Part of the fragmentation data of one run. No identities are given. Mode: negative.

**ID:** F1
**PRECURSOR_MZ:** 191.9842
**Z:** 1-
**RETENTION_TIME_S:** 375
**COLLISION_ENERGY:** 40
      m/z  Int. [%]
-------------------
  59.0140       100
 107.9264         6
  96.2964         2
 161.5040         2
 112.8539         2
  73.1201         2
 145.2432         2
  80.2347         2
$$$$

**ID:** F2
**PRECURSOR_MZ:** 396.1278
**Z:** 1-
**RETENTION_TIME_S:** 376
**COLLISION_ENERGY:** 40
      m/z  Int. [%]
-------------------
 149.1229       100
 146.0824        92
  97.9482        80
 302.2972        78
 302.6872        75
$$$$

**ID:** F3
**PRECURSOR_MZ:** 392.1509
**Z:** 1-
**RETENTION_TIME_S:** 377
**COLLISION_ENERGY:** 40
      m/z  Int. [%]
-------------------
 392.1512       100
 350.8412        85
 374.0073        80
  98.1059        77
 119.0705        74
$$$$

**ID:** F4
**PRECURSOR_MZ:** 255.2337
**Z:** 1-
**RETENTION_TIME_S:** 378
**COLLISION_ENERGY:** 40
      m/z  Int. [%]
-------------------
 255.2336       100
 255.1574         1
 255.2968         1
 255.1688         1
$$$$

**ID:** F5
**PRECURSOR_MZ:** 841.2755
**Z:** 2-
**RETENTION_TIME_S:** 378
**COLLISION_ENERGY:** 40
      m/z  Int. [%]
-------------------
 136.4415       100
 249.8279        96
 222.9527        85
 285.0243        84
 503.0034        81
 399.4789        78
$$$$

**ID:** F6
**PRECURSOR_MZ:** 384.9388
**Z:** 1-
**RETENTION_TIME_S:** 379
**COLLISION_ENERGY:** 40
      m/z  Int. [%]
-------------------
  59.0140       100
 328.8839        38
 100.0778        35
 202.1025        34
  80.1117        33
  84.0726        31
$$$$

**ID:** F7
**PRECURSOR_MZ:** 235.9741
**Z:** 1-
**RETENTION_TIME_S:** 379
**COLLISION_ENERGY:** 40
      m/z  Int. [%]
-------------------
  59.0140       100
 191.9845         8
 235.9739         5
 208.9508         3
  60.0175         2
$$$$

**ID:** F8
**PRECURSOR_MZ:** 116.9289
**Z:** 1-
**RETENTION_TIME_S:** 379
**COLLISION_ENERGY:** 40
      m/z  Int. [%]
-------------------
 116.9289       100
  99.9261        36
 100.9262         5
$$$$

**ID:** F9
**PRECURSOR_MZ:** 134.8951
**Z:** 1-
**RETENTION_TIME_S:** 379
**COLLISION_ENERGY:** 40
      m/z  Int. [%]
-------------------
 134.8951       100
  99.9265         6
  64.0084         1
  53.8949         1
$$$$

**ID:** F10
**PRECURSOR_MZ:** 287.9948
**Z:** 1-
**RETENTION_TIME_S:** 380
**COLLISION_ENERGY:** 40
      m/z  Int. [%]
-------------------
  59.0140       100
 280.6978        15
 116.9292        14
 136.1128        13
  50.9133        13
$$$$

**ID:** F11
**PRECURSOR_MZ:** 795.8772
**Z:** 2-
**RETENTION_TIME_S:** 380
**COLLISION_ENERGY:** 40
      m/z  Int. [%]
-------------------
 795.8755       100
 128.0359        41
 919.6014        29
 861.0903        28
 147.7276        24
 140.1684        24
 307.5613        24
 194.6846        22
 126.9637        21
 114.1778        21
$$$$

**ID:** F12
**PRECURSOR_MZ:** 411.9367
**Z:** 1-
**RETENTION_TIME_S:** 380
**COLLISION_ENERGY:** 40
      m/z  Int. [%]
-------------------
  59.0139       100
 235.9748        81
 360.9737        22
 229.7338        21
 317.9346        19
 234.9786        18
$$$$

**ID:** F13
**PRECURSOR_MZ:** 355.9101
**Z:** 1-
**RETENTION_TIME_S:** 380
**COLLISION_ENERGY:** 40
      m/z  Int. [%]
-------------------
 111.0936       100
 334.1797        98
  59.0140        98
 295.9983        86
$$$$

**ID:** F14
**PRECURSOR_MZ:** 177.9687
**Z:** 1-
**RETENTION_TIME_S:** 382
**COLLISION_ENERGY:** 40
      m/z  Int. [%]
-------------------
  59.0140       100
  90.9236         4
 151.9530         3
 177.9686         2
  55.9822         1
  84.9584         1
  73.0585         1
$$$$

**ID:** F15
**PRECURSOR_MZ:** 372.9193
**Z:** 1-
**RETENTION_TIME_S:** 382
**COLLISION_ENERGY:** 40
      m/z  Int. [%]
-------------------
  59.0141       100
  63.0698        23
 236.9718        23
 220.7715        19
 127.0006        19
 198.0340        18
$$$$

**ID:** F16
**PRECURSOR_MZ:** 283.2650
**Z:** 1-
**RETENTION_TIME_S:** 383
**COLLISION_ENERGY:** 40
      m/z  Int. [%]
-------------------
 283.2650       100
  70.8155         1
$$$$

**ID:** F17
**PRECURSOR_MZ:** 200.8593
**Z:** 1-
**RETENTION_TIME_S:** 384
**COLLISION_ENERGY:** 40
      m/z  Int. [%]
-------------------
  99.9261       100
 200.8598        68
  59.0140        50
 100.9262         4
 157.0360         3
 159.0153         2
 158.8933         2
$$$$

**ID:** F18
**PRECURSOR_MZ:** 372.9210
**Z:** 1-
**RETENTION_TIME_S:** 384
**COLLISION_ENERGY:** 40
      m/z  Int. [%]
-------------------
  59.0139       100
 236.9720        32
 276.3163        23
 285.5560        20
$$$$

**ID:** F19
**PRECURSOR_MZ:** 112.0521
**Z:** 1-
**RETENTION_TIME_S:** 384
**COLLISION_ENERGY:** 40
      m/z  Int. [%]
-------------------
 112.0520       100
  76.4095         4
  53.0518         3
  60.8695         3
  80.7176         3
  56.6773         3
$$$$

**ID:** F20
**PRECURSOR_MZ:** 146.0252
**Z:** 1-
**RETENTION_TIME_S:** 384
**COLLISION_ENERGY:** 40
      m/z  Int. [%]
-------------------
 146.0249       100
 139.4660        10
$$$$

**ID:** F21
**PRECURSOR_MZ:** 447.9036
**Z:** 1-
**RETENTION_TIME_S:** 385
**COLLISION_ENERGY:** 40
      m/z  Int. [%]
-------------------
 102.6456       100
 329.5448        94
 180.9980        92
 301.8803        84
  52.5377        84
 302.7269        83
  85.2718        83
  54.3156        81
  50.8405        81
  83.6207        80
  50.4361        73
$$$$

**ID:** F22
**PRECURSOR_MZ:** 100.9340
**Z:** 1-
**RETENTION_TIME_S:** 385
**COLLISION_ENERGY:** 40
      m/z  Int. [%]
-------------------
 100.9340       100
  61.0489         9
$$$$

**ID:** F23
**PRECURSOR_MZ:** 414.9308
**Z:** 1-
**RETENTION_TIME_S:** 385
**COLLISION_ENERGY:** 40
      m/z  Int. [%]
-------------------
  97.0248       100
  66.7778        97
 102.5070        96
  50.2647        93
$$$$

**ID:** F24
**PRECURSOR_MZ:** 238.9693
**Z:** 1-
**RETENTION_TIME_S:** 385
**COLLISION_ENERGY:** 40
      m/z  Int. [%]
-------------------
  59.0141       100
 116.9289        30
 194.9063        27
 142.9250        10
 176.8952         6
 220.9038         6
 238.9677         5
 211.9458         4
  61.0179         3
 195.9044         3
  60.0174         3
 152.9332         3
 101.1394         2
$$$$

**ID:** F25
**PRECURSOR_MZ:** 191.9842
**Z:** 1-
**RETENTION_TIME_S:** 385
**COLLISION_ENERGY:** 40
      m/z  Int. [%]
-------------------
  59.0141       100
 107.9267         6
  90.9241         2
 150.9353         2
 147.9951         2
 158.1976         2
 136.0056         2
  99.9259         2
$$$$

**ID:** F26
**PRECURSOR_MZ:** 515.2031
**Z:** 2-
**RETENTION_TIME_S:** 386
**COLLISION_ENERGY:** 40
      m/z  Int. [%]
-------------------
 583.0198       100
 549.2848        92
 388.1719        89
 281.2261        87
  74.3416        77
$$$$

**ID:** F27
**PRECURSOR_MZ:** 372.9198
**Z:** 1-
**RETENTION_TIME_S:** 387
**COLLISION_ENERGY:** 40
      m/z  Int. [%]
-------------------
  59.0140       100
  52.8189        32
 196.4718        30
  64.4195        28
 184.5204        28
  66.7022        27
 242.6846        26
 105.4215        25
$$$$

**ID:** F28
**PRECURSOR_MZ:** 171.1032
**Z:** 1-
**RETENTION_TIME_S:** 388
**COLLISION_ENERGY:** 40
      m/z  Int. [%]
-------------------
 171.1031       100
 127.1136         5
$$$$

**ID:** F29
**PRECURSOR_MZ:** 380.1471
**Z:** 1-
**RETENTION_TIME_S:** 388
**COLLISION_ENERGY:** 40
      m/z  Int. [%]
-------------------
 350.1335       100
 320.1251        69
 268.0922        68
 208.1769        63
 159.0751        61
$$$$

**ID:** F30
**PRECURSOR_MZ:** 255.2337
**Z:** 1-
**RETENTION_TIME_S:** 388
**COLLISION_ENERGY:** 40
      m/z  Int. [%]
-------------------
 255.2337       100
 255.2974         1
 255.1532         1
$$$$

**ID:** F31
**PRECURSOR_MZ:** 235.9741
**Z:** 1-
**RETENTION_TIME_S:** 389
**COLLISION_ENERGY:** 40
      m/z  Int. [%]
-------------------
  59.0140       100
 191.9846         8
 235.9740         5
 208.9507         3
  60.0175         2
$$$$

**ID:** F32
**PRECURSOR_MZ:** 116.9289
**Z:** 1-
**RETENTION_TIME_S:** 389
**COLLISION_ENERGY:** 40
      m/z  Int. [%]
-------------------
 116.9289       100
  99.9261        34
 100.9262         5
$$$$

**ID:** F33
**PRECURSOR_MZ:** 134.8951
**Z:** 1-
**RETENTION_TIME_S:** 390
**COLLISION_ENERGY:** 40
      m/z  Int. [%]
-------------------
 134.8950       100
  99.9260         6
  56.9773         1
$$$$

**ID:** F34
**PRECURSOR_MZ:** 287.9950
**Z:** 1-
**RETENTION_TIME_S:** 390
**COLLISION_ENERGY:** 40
      m/z  Int. [%]
-------------------
  59.0140       100
  53.8554        16
  81.5724        16
  78.3386        16
  64.1782        16
  54.0140        15
$$$$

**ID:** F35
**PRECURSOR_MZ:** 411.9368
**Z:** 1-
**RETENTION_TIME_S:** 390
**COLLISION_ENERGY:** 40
      m/z  Int. [%]
-------------------
  59.0140       100
 235.9743        51
 137.0415        17
 104.0123        16
$$$$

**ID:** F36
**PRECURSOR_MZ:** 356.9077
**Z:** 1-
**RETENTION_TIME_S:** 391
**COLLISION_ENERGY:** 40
      m/z  Int. [%]
-------------------
 221.9563       100
 324.0210        84
 180.5230        77
  66.2750        75
  76.7636        73
  90.2038        73
$$$$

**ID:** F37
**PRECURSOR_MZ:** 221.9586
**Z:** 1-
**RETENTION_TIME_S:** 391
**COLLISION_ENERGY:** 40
      m/z  Int. [%]
-------------------
  59.0141       100
 177.9692        53
 183.0589         9
 111.9174         9
$$$$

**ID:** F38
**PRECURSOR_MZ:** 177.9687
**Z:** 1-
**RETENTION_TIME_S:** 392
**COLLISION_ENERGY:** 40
      m/z  Int. [%]
-------------------
  59.0140       100
  90.9238         4
  91.9210         3
 108.9246         2
 177.9683         2
 151.9530         1
  91.9318         1
  62.0609         1
 172.9401         1
  86.9406         1
  66.0664         1
$$$$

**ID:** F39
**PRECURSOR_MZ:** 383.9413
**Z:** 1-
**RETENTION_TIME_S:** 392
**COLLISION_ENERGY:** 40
      m/z  Int. [%]
-------------------
  59.0139       100
 302.2857        45
 235.9721        44
 283.8364        40
 186.0903        30
  89.0034        28
$$$$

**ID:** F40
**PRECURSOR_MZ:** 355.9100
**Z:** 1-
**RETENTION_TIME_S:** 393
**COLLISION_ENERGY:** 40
      m/z  Int. [%]
-------------------
  59.0139       100
 327.1240        94
  76.0854        89
  98.8844        83
  81.0849        74
  52.9689        74
$$$$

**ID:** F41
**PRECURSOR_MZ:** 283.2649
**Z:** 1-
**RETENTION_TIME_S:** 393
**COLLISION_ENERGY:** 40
      m/z  Int. [%]
-------------------
 283.2650       100
  70.8154         1
$$$$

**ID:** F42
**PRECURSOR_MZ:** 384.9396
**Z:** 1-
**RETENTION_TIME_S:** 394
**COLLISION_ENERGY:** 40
      m/z  Int. [%]
-------------------
  59.0139       100
 146.9533        27
  62.1493        26
 244.3540        26
 359.3455        25
 100.2016        24
$$$$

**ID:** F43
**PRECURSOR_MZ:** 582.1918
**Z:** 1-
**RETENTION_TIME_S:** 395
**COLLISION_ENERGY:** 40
      m/z  Int. [%]
-------------------
 304.0592       100
 118.8315        90
 193.5642        90
 445.0577        85
 379.2379        83
 126.2616        79
  51.4892        75
$$$$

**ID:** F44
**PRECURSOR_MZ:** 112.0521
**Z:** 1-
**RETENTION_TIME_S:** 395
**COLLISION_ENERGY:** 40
      m/z  Int. [%]
-------------------
 112.0520       100
  83.3550         4
  58.9284         4
  52.3211         4
$$$$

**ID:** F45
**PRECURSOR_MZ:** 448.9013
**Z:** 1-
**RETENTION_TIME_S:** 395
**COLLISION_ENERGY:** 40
      m/z  Int. [%]
-------------------
 146.1761       100
 190.5650        98
  51.8313        92
  74.8007        88
 149.1249        85
  76.8069        83
$$$$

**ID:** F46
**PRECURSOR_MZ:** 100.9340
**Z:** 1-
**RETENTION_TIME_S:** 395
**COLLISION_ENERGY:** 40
      m/z  Int. [%]
-------------------
 100.9339       100
  83.8650         6
$$$$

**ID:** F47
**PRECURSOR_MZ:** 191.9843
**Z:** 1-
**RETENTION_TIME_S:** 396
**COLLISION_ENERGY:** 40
      m/z  Int. [%]
-------------------
  59.0140       100
 107.9265         5
 157.8698         2
  90.9246         2
  86.9220         2
 111.8792         1
  62.9653         1
$$$$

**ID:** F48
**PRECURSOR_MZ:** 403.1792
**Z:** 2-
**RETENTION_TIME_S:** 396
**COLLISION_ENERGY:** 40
      m/z  Int. [%]
-------------------
 127.0518       100
 567.8755        52
 253.9025        48
 336.6593        46
 302.2803        45
  73.9509        44
 154.0631        44
 225.7139        38
 164.9750        37
  76.8592        36
  62.4726        35
 134.9475        35
$$$$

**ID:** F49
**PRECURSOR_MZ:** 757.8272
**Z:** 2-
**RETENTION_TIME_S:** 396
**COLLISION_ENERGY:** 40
      m/z  Int. [%]
-------------------
 302.3028       100
 757.8272        86
 898.0651        36
 550.6688        36
 736.3148        35
 258.6997        35
 827.6136        33
 528.1841        32
 399.7285        32
 123.8267        32
 198.6610        31
 729.2027        30
 284.9871        29
$$$$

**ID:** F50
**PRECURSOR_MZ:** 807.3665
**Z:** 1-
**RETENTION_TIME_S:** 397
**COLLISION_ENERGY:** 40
      m/z  Int. [%]
-------------------
 154.0635       100
 101.1383        88
 341.7981        85
 129.9046        75
$$$$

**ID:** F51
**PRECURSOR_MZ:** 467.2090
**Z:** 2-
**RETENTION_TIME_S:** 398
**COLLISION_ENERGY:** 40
      m/z  Int. [%]
-------------------
 732.5381       100
 127.0511        94
 520.9395        91
 294.6467        91
 213.0674        85
  96.2916        84
 252.9094        80
 245.0108        77
$$$$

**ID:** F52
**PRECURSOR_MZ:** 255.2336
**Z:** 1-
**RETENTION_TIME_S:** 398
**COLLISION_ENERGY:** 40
      m/z  Int. [%]
-------------------
 255.2337       100
 255.1700         1
 255.3150         1
 255.1393         1
$$$$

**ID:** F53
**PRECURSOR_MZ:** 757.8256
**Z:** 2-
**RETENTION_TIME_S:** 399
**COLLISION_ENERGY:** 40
      m/z  Int. [%]
-------------------
 757.8359       100
1143.8385        90
 825.4708        76
 146.6979        76
 137.6636        69
$$$$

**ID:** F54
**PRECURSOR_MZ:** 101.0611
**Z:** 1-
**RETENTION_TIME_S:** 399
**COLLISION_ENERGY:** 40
      m/z  Int. [%]
-------------------
  99.9261       100
 101.0611        52
 100.9340        33
 100.9262        26
 101.0247         3
$$$$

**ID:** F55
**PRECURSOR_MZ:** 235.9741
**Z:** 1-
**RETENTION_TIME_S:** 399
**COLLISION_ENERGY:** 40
      m/z  Int. [%]
-------------------
  59.0140       100
 191.9846         8
 235.9742         4
 208.9507         3
  60.0174         2
$$$$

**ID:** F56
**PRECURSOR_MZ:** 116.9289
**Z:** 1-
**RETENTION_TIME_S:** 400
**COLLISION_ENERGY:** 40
      m/z  Int. [%]
-------------------
 116.9289       100
  99.9261        34
 100.9262         5
$$$$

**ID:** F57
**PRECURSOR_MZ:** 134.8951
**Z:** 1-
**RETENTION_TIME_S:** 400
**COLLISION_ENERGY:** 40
      m/z  Int. [%]
-------------------
 134.8951       100
  99.9260         6
  96.8615         1
  98.9234         1
$$$$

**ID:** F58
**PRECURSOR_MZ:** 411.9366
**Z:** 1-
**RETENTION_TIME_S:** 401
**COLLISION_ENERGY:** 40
      m/z  Int. [%]
-------------------
  59.0140       100
 235.9744        38
 302.3043        20
  68.9367        16
$$$$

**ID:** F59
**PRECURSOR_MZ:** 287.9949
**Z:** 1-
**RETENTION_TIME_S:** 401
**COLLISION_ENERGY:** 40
      m/z  Int. [%]
-------------------
  59.0141       100
  58.0516        18
 120.1315        18
 166.8996        17
$$$$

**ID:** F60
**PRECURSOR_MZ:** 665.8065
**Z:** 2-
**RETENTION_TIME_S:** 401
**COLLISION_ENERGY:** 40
      m/z  Int. [%]
-------------------
 590.7678       100
 128.0361        92
1128.0630        84
1205.4429        74
 101.1365        68
 456.7639        68
 169.3719        67
 230.4919        65
 401.7351        65
 161.9258        63
 104.3476        60
 129.6633        60
$$$$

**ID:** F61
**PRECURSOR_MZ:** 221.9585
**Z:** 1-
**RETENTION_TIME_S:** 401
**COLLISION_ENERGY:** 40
      m/z  Int. [%]
-------------------
  59.0140       100
 177.9686        58
 127.4322        13
  84.1763        13
  67.9078        12
  72.6983        11
$$$$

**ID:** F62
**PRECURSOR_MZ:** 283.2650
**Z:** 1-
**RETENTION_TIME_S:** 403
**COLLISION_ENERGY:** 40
      m/z  Int. [%]
-------------------
 283.2649       100
 283.1886         1
$$$$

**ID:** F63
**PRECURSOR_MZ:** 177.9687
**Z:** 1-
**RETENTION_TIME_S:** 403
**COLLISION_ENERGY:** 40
      m/z  Int. [%]
-------------------
  59.0140       100
  90.9239         4
  91.9317         2
 151.9530         2
  91.9217         2
$$$$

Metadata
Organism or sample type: Mus musculus
MS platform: Thermo Q Exactive HF hybrid Orbitrap
Study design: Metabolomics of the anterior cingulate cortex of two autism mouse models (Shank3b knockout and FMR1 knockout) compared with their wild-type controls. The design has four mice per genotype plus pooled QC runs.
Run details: material: anterior cingulate cortex; genotype: FMR1 knockout; chromatography: Reversed phase; Thermo Hypersil GOLD aQ (100 x 2.1mm,1.9um); treatment: KO; sample source: Anterior Cingulate Cortex
Project: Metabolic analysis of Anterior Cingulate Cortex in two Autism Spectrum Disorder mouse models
